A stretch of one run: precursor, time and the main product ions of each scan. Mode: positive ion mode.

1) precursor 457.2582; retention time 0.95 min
59.0642; 9%
88.1183; 3%
119.0878; 3%
133.1001; 9%
135.0774; 3%
159.1181; 7%
161.1349; 30%
180.9801; 3%
337.2088; 28%
423.2296; 8%
423.2422; 2%
440.2603; 14%
440.2817; 2%
457.2595; 100%

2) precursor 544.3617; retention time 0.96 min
88.0771; 5%
88.1138; 15%
100.0776; 5%
119.0855; 6%
210.9526; 8%
272.2595; 100%
273.2616; 73%
320.9178; 12%
322.9158; 9%
439.2467; 5%
457.2545; 4%
526.3203; 4%
526.8839; 91%
527.2010; 5%

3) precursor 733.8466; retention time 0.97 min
172.9762; 10%
174.9736; 5%
282.9448; 4%
284.9418; 8%
286.9410; 4%
394.9097; 7%
396.9088; 9%
398.9062; 2%
604.8555; 1%
716.8189; 100%
733.8427; 20%

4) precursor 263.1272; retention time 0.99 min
82.9988; 33%
85.0298; 11%
95.0505; 25%
101.0123; 25%
104.9927; 13%
105.0692; 9%
143.0185; 18%
143.0392; 11%
143.0573; 28%
143.0669; 9%
203.0740; 12%
203.0869; 14%
203.1134; 11%
263.1307; 100%

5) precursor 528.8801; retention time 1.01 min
95.0112; 2%
98.9879; 12%
178.9885; 4%
210.9505; 17%
214.9681; 2%
320.9050; 7%
322.9062; 6%
322.9237; 3%
324.9069; 17%
324.9339; 4%
418.9309; 2%
493.3881; 13%
511.3639; 2%
528.8816; 100%

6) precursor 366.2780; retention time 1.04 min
55.0572; 4%
80.9755; 1%
83.0871; 12%
88.0770; 3%
88.1133; 5%
98.9849; 27%
100.1133; 100%
155.0475; 12%
211.1097; 13%
267.1722; 34%
366.2771; 86%

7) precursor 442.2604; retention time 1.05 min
85.0297; 3%
95.0487; 5%
100.1124; 2%
119.0867; 17%
129.0547; 5%
133.0632; 6%
135.0775; 11%
199.1121; 2%
207.1060; 5%
259.9667; 3%
263.1274; 76%
395.9378; 3%
397.2048; 100%
442.2550; 72%

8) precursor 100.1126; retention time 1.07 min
53.0411; 4%
54.8920; 1%
55.0575; 100%
81.9782; 1%
83.0874; 80%
100.1136; 78%

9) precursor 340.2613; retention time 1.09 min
74.0979; 100%
98.9851; 3%
100.1146; 2%
144.1010; 2%
155.0477; 2%
158.9975; 1%
211.1056; 2%
267.1701; 3%
267.1878; 2%
323.2542; 2%
340.2629; 58%

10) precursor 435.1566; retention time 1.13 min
98.9849; 11%
121.0997; 2%
193.0144; 10%
210.9460; 10%
305.1299; 12%
305.1461; 4%
320.9254; 1%
322.9235; 4%
435.1567; 100%

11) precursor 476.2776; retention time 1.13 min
81.0689; 1%
100.1108; 11%
119.0867; 4%
161.1292; 5%
185.0945; 5%
210.1187; 12%
210.1575; 4%
210.1678; 6%
327.2407; 5%
335.2488; 41%
393.2188; 13%
435.1145; 6%
476.2808; 100%

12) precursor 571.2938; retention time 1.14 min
83.0828; 3%
100.1134; 7%
182.0625; 3%
212.2372; 10%
213.2393; 16%
305.1267; 100%
333.2424; 3%
415.1997; 7%
416.2343; 3%
451.1264; 3%
460.2206; 8%
461.2163; 55%
511.1404; 5%
571.3022; 13%

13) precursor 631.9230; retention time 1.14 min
93.0094; 3%
98.9871; 2%
100.1118; 3%
110.9750; 2%
202.9798; 5%
204.9783; 4%
208.9527; 5%
210.9486; 2%
259.0075; 2%
318.9250; 4%
320.9202; 5%
366.2785; 12%
614.8929; 100%
631.9142; 15%

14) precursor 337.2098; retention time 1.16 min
59.0636; 100%
105.0706; 16%
119.0831; 8%
133.0658; 69%
159.1149; 35%
187.1122; 31%
196.1441; 11%
216.9507; 21%
217.0377; 15%
236.1398; 9%
236.1460; 8%
238.1546; 21%
279.0875; 22%
337.2111; 96%

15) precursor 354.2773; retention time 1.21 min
70.0632; 1%
88.0778; 11%
88.1133; 100%
98.9852; 6%
155.0462; 2%
159.1138; 1%
187.1148; 3%
211.1149; 2%
267.1711; 6%
337.1720; 2%
354.2761; 55%

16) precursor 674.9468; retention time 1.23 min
59.0634; 25%
59.0723; 5%
503.3144; 6%
657.4825; 10%
674.9458; 100%

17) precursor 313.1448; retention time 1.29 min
91.0550; 100%
149.0223; 91%
149.0425; 16%
205.0838; 9%
268.1909; 11%
313.1483; 54%

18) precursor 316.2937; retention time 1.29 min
58.0684; 7%
59.0635; 100%
119.0866; 7%
120.0931; 7%
121.0954; 7%
240.2695; 33%
253.2508; 11%
256.9697; 8%
258.2430; 6%
263.2384; 19%
271.2477; 6%
281.1785; 8%
281.2471; 15%
299.2577; 24%

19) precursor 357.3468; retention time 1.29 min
55.0579; 2%
83.0863; 9%
100.1133; 100%
171.1156; 3%
172.1176; 2%
189.1265; 1%
227.1228; 2%
230.2461; 6%
258.2443; 11%
267.1879; 1%
339.2629; 1%
340.1979; 3%
340.2879; 2%
357.3467; 39%

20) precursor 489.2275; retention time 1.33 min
59.0636; 15%
105.0702; 1%
119.0835; 1%
250.1219; 4%
472.2926; 2%
489.2302; 100%

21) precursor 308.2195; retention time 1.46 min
72.0486; 1%
100.1150; 1%
134.0686; 1%
138.0186; 2%
146.9167; 1%
165.0613; 2%
224.1069; 2%
240.2326; 33%
248.0059; 3%
249.1642; 5%
267.1635; 15%
273.1610; 3%
291.2556; 2%
308.2185; 100%

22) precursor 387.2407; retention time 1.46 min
59.0680; 3%
100.1164; 3%
156.0583; 3%
173.1285; 8%
252.0565; 3%
267.1648; 100%
300.2867; 13%
300.3021; 5%
327.0801; 28%
327.1873; 18%
327.2170; 7%
328.0836; 46%
329.3250; 13%
370.1274; 56%

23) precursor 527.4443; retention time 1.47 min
59.0635; 27%
104.1094; 7%
113.0960; 6%
184.0747; 5%
219.1744; 8%
300.2889; 18%
386.2757; 6%
426.1500; 3%
467.0934; 3%
468.2829; 3%
497.7730; 3%
509.2743; 3%
510.3236; 10%
527.4413; 100%

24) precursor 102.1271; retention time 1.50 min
58.0690; 7%
60.0484; 88%
60.0847; 15%
74.0985; 6%
102.1299; 100%

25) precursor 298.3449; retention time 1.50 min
100.1175; 4%
102.0913; 3%
102.1296; 4%
127.0895; 4%
152.9289; 3%
196.9201; 11%
197.0855; 4%
211.2057; 3%
256.1648; 6%
257.2086; 3%
268.1465; 4%
281.1678; 3%
281.2489; 3%
298.3478; 100%

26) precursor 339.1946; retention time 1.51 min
84.0825; 3%
98.9759; 4%
100.1160; 2%
105.0677; 6%
127.0838; 1%
133.0643; 46%
158.9938; 11%
159.0368; 2%
189.1269; 100%
219.0172; 8%
256.1227; 4%
256.9645; 10%

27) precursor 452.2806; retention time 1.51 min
55.0618; 4%
83.0868; 9%
89.0649; 3%
100.1134; 100%
133.0658; 17%
153.0860; 8%
157.1037; 7%
183.1029; 9%
239.1447; 9%
279.2399; 2%
389.3385; 11%
417.3369; 2%
434.8737; 12%

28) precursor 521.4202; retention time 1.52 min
104.1074; 27%
105.1114; 10%
184.0738; 100%
185.0743; 27%
343.2755; 10%
457.4081; 11%
461.2531; 14%
461.2991; 12%
462.2551; 39%
465.1846; 20%
503.3343; 59%
503.4066; 29%
504.2094; 11%
521.4189; 82%

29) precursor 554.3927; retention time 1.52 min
104.1073; 3%
184.0737; 15%
478.3300; 7%
496.3402; 100%
554.3918; 13%

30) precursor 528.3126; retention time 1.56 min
86.0962; 1%
100.1221; 1%
119.0805; 3%
211.1419; 3%
345.3049; 2%
356.2937; 4%
361.2380; 7%
387.2870; 30%
424.1241; 2%
510.2901; 2%
510.3053; 13%
528.3120; 100%

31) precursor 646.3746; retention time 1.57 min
100.1126; 2%
119.0881; 5%
133.0832; 3%
279.1233; 3%
282.2768; 7%
413.2153; 5%
459.2674; 4%
460.2768; 8%
461.2729; 5%
461.2820; 3%
546.3541; 6%
547.2692; 9%
547.3550; 14%
646.3737; 100%

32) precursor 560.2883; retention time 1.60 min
100.1126; 100%
104.1095; 20%
437.2073; 96%
501.1899; 22%
501.2320; 86%
501.2642; 32%
542.3571; 34%
543.2088; 11%
543.3824; 45%

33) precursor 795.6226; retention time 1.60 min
104.1077; 1%
184.0750; 6%
478.3302; 6%
496.3408; 100%
518.3250; 3%
519.3240; 2%
795.6226; 52%

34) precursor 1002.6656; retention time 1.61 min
104.1085; 1%
478.3307; 1%
496.3424; 4%
510.3527; 1%
518.3223; 5%
534.2991; 1%
599.4451; 1%
754.9888; 1%
991.6794; 12%
1002.6544; 100%

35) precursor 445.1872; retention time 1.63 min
141.0681; 9%
205.0443; 5%
215.1428; 9%
223.0508; 24%
241.0634; 21%
279.1192; 12%
297.1226; 6%
333.0625; 26%
389.1257; 19%
389.1435; 9%
428.1391; 38%
445.1922; 100%

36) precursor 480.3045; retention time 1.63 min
95.0860; 3%
100.1165; 8%
231.0041; 4%
247.2554; 8%
283.1877; 7%
308.2965; 2%
338.2094; 7%
339.2898; 100%
381.2007; 10%
463.1538; 6%
463.1736; 3%
463.2085; 11%
480.3047; 96%

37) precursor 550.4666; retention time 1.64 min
100.1124; 12%
119.0847; 22%
133.0623; 6%
184.0732; 14%
235.1491; 3%
237.1637; 16%
279.1185; 4%
297.1317; 4%
309.1367; 7%
413.1953; 7%
435.1641; 6%
507.2473; 5%
533.2891; 55%
550.4674; 100%

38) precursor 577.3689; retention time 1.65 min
100.1139; 3%
101.1092; 3%
165.0333; 3%
183.0407; 6%
229.0046; 10%
230.0061; 3%
435.1735; 14%
436.1729; 29%
460.1822; 3%
477.2117; 4%
477.2368; 2%
478.2162; 37%
519.3170; 4%
577.3660; 100%

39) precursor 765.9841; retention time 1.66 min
104.1090; 7%
146.9810; 1%
459.2388; 13%
459.2602; 17%
518.3193; 100%
519.3325; 6%
544.3520; 9%
765.9815; 32%

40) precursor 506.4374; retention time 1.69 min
83.0870; 1%
100.1134; 18%
239.1472; 3%
321.0325; 1%
365.2630; 1%
389.1381; 1%
407.3410; 1%
433.1545; 7%
446.1921; 4%
461.1851; 15%
470.4040; 1%
488.3079; 2%
489.3734; 1%
506.4423; 100%

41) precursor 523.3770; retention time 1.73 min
86.0973; 4%
104.1079; 21%
105.1113; 5%
125.0005; 6%
184.0737; 100%
185.0764; 29%
340.2928; 5%
446.2747; 3%
505.3483; 54%
521.6927; 3%

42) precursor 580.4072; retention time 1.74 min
104.1080; 2%
184.0733; 12%
504.3449; 6%
522.3554; 100%
580.4069; 13%

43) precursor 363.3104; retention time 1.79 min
84.0807; 2%
133.0865; 1%
195.1215; 36%
198.9810; 2%
233.0387; 2%
237.1048; 2%
242.9574; 4%
242.9849; 13%
251.0462; 40%
303.2098; 24%
303.2282; 13%
304.2234; 12%
363.3156; 100%

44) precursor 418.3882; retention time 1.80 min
55.0570; 3%
83.0868; 5%
88.0764; 3%
88.1137; 2%
100.1138; 59%
121.0057; 3%
317.1806; 3%
320.2029; 2%
345.2008; 3%
358.1653; 5%
383.2438; 3%
401.2233; 4%
401.2566; 3%
418.3899; 100%

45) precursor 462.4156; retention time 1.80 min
55.0559; 3%
83.0875; 4%
100.1129; 25%
195.1218; 4%
281.1687; 2%
282.1734; 3%
324.9852; 2%
341.0142; 5%
402.2029; 17%
402.2601; 2%
417.2158; 2%
445.1254; 7%
445.2240; 11%
462.4128; 100%

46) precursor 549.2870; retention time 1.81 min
59.0636; 11%
104.1082; 1%
119.0893; 2%
184.0704; 1%
415.2059; 1%
435.1832; 2%
437.1919; 11%
490.2422; 1%
493.2271; 2%
532.2767; 4%
549.2869; 100%

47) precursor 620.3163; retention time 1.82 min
104.1075; 3%
162.9429; 2%
184.0739; 4%
213.0523; 3%
259.0085; 7%
321.2112; 2%
445.2034; 2%
465.1845; 21%
501.2318; 2%
504.2697; 6%
521.2405; 7%
560.2076; 3%
560.3076; 14%
620.3253; 100%

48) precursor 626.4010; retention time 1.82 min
95.0883; 6%
100.1137; 11%
113.0968; 70%
212.2054; 7%
415.2102; 7%
463.2145; 3%
485.2667; 21%
514.3146; 16%
527.2917; 6%
544.3391; 42%
566.2867; 7%
566.2994; 5%
609.4485; 4%
626.4028; 100%

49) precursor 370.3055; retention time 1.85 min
59.0633; 84%
100.1168; 24%
102.1290; 10%
119.0844; 10%
133.0634; 100%
185.1051; 13%
227.1343; 22%
310.1758; 42%
325.2830; 78%
352.3299; 36%
353.1768; 27%
353.1993; 36%
353.2153; 9%
353.3307; 54%

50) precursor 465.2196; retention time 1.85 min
119.0813; 8%
131.0829; 5%
197.0760; 12%
209.1277; 6%
220.1240; 31%
223.1441; 14%
235.1477; 100%
237.1604; 23%
259.0160; 10%
313.1343; 7%
331.1433; 48%
382.2097; 5%
404.9884; 5%
465.2238; 16%

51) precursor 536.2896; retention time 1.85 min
100.1088; 4%
183.0424; 8%
229.0029; 35%
281.0527; 15%
379.1159; 4%
415.0275; 8%
435.1710; 100%
450.1904; 5%
478.1718; 12%
491.2130; 4%
491.2412; 36%
503.1327; 4%
519.4219; 4%
536.2896; 94%

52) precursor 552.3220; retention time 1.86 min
88.0774; 5%
88.1142; 19%
100.1136; 3%
223.1443; 3%
235.1459; 24%
237.1623; 8%
281.1132; 5%
313.1376; 7%
331.1475; 13%
451.1544; 7%
465.2273; 7%
492.1552; 16%
509.2622; 7%
552.3179; 100%

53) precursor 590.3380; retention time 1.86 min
100.1125; 4%
117.0093; 1%
147.0201; 1%
165.0302; 2%
183.0426; 7%
229.0036; 21%
379.1097; 8%
417.1622; 1%
435.1708; 100%
473.2625; 3%
491.2328; 19%
532.3340; 4%
590.3356; 71%

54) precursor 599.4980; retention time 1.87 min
59.0646; 6%
163.1067; 2%
219.1756; 5%
255.2287; 2%
319.1963; 100%
371.2258; 2%
435.1796; 2%
470.2425; 6%
511.3817; 5%
526.2855; 9%
539.2759; 2%
539.3370; 2%
581.2896; 2%
599.4913; 46%

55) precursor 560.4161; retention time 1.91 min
104.1073; 2%
227.1290; 2%
310.3169; 1%
419.3110; 14%
440.1666; 6%
497.3604; 7%
501.2247; 2%
501.2380; 5%
525.4503; 2%
560.4120; 100%

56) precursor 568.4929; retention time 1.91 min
104.1077; 3%
184.0731; 11%
492.3464; 5%
510.3553; 100%

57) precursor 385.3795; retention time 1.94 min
55.0569; 4%
59.0611; 1%
83.0874; 9%
100.1136; 100%
153.0624; 1%
258.2786; 9%
268.2642; 3%
286.1495; 1%
286.2701; 11%
319.2038; 1%
324.1438; 2%
325.2156; 3%
325.2348; 3%
385.3794; 59%

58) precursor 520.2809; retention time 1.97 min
83.0501; 2%
119.0868; 2%
133.0636; 1%
171.1183; 4%
175.0154; 3%
184.0750; 2%
227.0481; 2%
257.0537; 3%
283.1106; 5%
313.1217; 23%
369.1886; 5%
447.1938; 41%
503.2545; 100%
520.2823; 19%

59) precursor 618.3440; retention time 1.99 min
88.0772; 27%
88.1136; 90%
119.0864; 30%
133.0647; 9%
263.1266; 15%
307.1152; 5%
397.2029; 15%
411.1819; 8%
531.2740; 100%
533.3425; 6%

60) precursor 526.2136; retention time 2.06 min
133.0856; 2%
159.0816; 2%
177.1123; 2%
223.0517; 11%
241.0603; 2%
279.1150; 1%
321.0299; 2%
327.2024; 14%
335.1801; 2%
397.0619; 7%
453.1236; 27%
509.1839; 100%
509.4077; 4%
526.2130; 15%

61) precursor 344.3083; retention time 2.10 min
58.0673; 2%
98.9836; 2%
120.0586; 1%
152.0649; 1%
174.9890; 1%
215.0275; 2%
233.0365; 1%
251.0014; 2%
251.0440; 1%
268.3018; 13%
327.0081; 4%
327.0785; 23%
327.1936; 2%
344.3082; 100%

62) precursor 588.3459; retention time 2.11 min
83.0874; 4%
100.1131; 53%
244.9965; 3%
321.0284; 3%
335.1799; 2%
377.0918; 12%
433.1548; 100%
489.2140; 4%
532.2595; 6%

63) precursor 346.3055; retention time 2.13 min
58.0675; 3%
98.9853; 8%
115.1197; 1%
174.9924; 4%
176.9892; 5%
214.0457; 2%
251.0020; 4%
253.0011; 5%
268.3017; 16%
270.3029; 2%
302.0310; 3%
329.0041; 20%
329.0885; 5%
346.3060; 100%

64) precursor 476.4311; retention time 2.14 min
55.0603; 2%
83.0874; 2%
100.1127; 27%
295.1944; 41%
296.1974; 82%
355.2135; 9%
355.2392; 3%
355.2563; 2%
356.2170; 27%
356.2603; 3%
377.3235; 3%
416.2366; 7%
441.3253; 3%
476.4325; 100%

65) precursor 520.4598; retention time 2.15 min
83.0881; 3%
100.1127; 21%
133.0892; 2%
184.0713; 7%
239.1514; 2%
313.1191; 3%
421.3585; 2%
447.1860; 4%
460.2085; 8%
502.3309; 4%
503.2549; 11%
503.3086; 4%
503.4025; 2%
520.4540; 100%

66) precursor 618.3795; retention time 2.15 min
88.0786; 4%
88.1137; 97%
119.0860; 29%
133.0649; 8%
263.1287; 11%
307.1175; 5%
397.2011; 18%
411.1811; 7%
531.2734; 100%
616.4012; 3%

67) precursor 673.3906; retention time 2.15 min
89.0622; 6%
133.0858; 15%
143.1172; 30%
143.1541; 100%
177.1131; 12%
295.1955; 4%
296.1957; 8%
459.2859; 37%
460.2811; 44%
552.4339; 6%
553.4473; 10%
574.4120; 6%
656.4916; 6%
673.3876; 23%

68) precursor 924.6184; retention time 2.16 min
195.1222; 22%
377.3262; 47%
394.3496; 100%
531.2763; 4%
804.4042; 1%
924.6144; 11%

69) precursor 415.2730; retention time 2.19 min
119.0849; 3%
294.2544; 2%
295.1951; 100%
296.2001; 2%
313.2038; 2%
355.2180; 17%
355.2543; 5%

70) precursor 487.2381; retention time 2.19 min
85.0675; 1%
151.0499; 3%
151.0552; 1%
178.9984; 2%
217.0984; 21%
235.1098; 22%
235.1297; 4%
281.0692; 26%
430.0878; 1%
430.1002; 3%
443.3210; 2%
446.1047; 12%
487.2376; 100%

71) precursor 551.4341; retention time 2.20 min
119.0858; 12%
120.0882; 7%
133.0641; 2%
237.1696; 2%
238.1671; 3%
295.1945; 100%
313.2115; 2%
413.1859; 3%
414.1961; 2%
431.1399; 3%
491.1453; 3%
491.2894; 4%
534.2872; 51%
551.4370; 63%

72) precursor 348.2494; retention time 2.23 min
98.9870; 34%
113.0602; 14%
176.9875; 17%
205.0913; 3%
205.1297; 6%
220.1241; 5%
235.1543; 6%
252.9975; 23%
265.1248; 4%
265.1624; 8%
306.1979; 4%
331.0046; 40%
331.0274; 6%
348.2451; 100%

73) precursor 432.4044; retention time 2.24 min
83.0877; 5%
100.1136; 47%
119.0864; 19%
135.0826; 8%
147.0651; 2%
177.1021; 2%
281.1349; 4%
281.1509; 2%
295.1965; 4%
397.2954; 3%
415.2112; 41%
415.2610; 3%
415.2741; 2%
432.4068; 100%

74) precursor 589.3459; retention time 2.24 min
59.0633; 100%
100.1119; 6%
434.1563; 9%
531.2719; 10%

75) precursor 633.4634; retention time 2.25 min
100.1137; 8%
101.1109; 6%
102.1247; 4%
119.0866; 5%
355.2823; 6%
377.2011; 7%
413.1949; 4%
533.2836; 6%
534.2763; 9%
534.2951; 11%
573.4148; 100%
574.4302; 3%
616.1803; 3%
631.4252; 4%

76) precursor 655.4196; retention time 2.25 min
125.1059; 2%
301.2115; 4%
328.3203; 13%
371.2048; 1%
431.1434; 2%
449.1680; 1%
535.3279; 1%
581.2429; 1%
595.2428; 2%
595.3065; 2%
595.5228; 2%
637.2999; 5%
637.3319; 1%
655.4220; 100%

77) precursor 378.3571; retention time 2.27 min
100.1126; 12%
151.0967; 6%
196.1083; 2%
201.0481; 10%
256.9658; 8%
257.9685; 6%
279.0932; 100%
295.1618; 2%
295.1754; 3%
296.1944; 3%
318.1978; 2%
336.1939; 2%
361.2644; 2%
378.3592; 83%

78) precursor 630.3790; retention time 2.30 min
100.1134; 9%
119.0863; 12%
133.0652; 3%
235.1488; 1%
263.1285; 5%
268.3012; 4%
307.1180; 2%
397.2016; 7%
411.1811; 4%
516.2784; 1%
518.2745; 5%
520.2740; 2%
531.2748; 46%
630.3802; 100%

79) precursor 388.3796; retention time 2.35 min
83.0873; 11%
100.1143; 100%
111.0443; 12%
129.0554; 24%
147.0651; 15%
259.1876; 18%
289.2511; 29%
328.2285; 50%
329.3358; 14%
330.3261; 32%
330.3445; 12%
371.2175; 39%
371.3189; 73%
388.3826; 85%

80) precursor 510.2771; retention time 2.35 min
100.1133; 38%
104.1073; 14%
125.0001; 13%
184.0702; 56%
220.1243; 19%
223.1461; 6%
235.1485; 60%
237.1648; 7%
281.1086; 6%
331.1458; 64%
465.2252; 13%
492.3284; 8%
492.3559; 13%
510.2829; 100%

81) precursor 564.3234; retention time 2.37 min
100.1153; 5%
205.1020; 3%
220.1230; 15%
223.1465; 9%
235.1481; 42%
237.1636; 8%
251.1456; 4%
281.1086; 4%
299.1209; 4%
331.1469; 54%
465.2073; 10%
504.2620; 5%
505.2577; 7%
564.3208; 100%

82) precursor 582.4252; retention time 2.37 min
104.1083; 2%
184.0737; 11%
506.3594; 6%
524.3709; 100%
582.4221; 14%

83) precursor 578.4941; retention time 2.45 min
100.1134; 9%
119.0843; 4%
120.0929; 2%
237.1638; 3%
283.1692; 2%
398.2117; 3%
399.2054; 5%
517.1554; 2%
522.3610; 3%
532.2678; 5%
533.2797; 14%
560.4557; 3%
560.4708; 5%
578.4953; 100%

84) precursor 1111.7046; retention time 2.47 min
487.2922; 4%
524.3596; 1%
546.3500; 100%
1050.6753; 2%
1111.7094; 5%

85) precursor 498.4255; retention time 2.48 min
88.1140; 4%
89.0607; 8%
133.0851; 6%
134.0910; 5%
135.0929; 3%
178.1150; 4%
283.1776; 8%
284.1772; 25%
285.1770; 25%
372.9666; 9%
399.2415; 10%
399.2569; 7%
481.3971; 9%
498.4231; 100%

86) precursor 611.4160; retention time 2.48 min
310.9181; 2%
425.1920; 1%
485.2449; 3%
507.1842; 1%
524.3542; 3%
524.3746; 2%
526.2886; 11%
540.4537; 3%
567.2640; 4%
576.4714; 5%
576.5037; 1%
611.4178; 100%

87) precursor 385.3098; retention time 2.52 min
59.0702; 44%
100.1127; 32%
135.1189; 80%
163.1447; 18%
191.1749; 30%
247.2350; 28%
247.2461; 100%
289.9380; 49%
325.2054; 58%
326.2022; 52%
357.3190; 54%

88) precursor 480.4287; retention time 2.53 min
84.0821; 1%
89.0591; 2%
133.0904; 3%
239.1498; 20%
281.0561; 1%
355.0662; 3%
393.2535; 7%
399.3308; 3%
417.3651; 11%
427.3518; 1%
435.3665; 3%
445.3710; 2%
463.3459; 6%
480.4238; 100%

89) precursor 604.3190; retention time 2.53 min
74.0993; 13%
119.0870; 2%
397.2056; 2%
440.1826; 1%
487.2964; 1%
531.2628; 3%
531.2794; 9%
531.2956; 2%
604.3162; 100%

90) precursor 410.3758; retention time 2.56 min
89.0620; 16%
91.0654; 4%
100.1129; 21%
133.0912; 4%
135.0883; 10%
195.1242; 29%
196.1264; 37%
197.1295; 39%
309.2122; 100%
351.2182; 4%
375.3289; 4%
393.2610; 7%
393.3476; 65%
410.3732; 54%

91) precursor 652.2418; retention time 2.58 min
184.0679; 7%
530.0677; 7%
579.2327; 5%
635.2809; 100%
635.3054; 50%

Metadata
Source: Homo sapiens
Study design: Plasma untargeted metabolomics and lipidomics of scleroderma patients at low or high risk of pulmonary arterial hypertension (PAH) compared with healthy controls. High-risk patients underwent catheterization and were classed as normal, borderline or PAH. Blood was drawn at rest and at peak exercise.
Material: plasma
Treatment: peak exercise
Method: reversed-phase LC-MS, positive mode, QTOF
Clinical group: healthy control
Project: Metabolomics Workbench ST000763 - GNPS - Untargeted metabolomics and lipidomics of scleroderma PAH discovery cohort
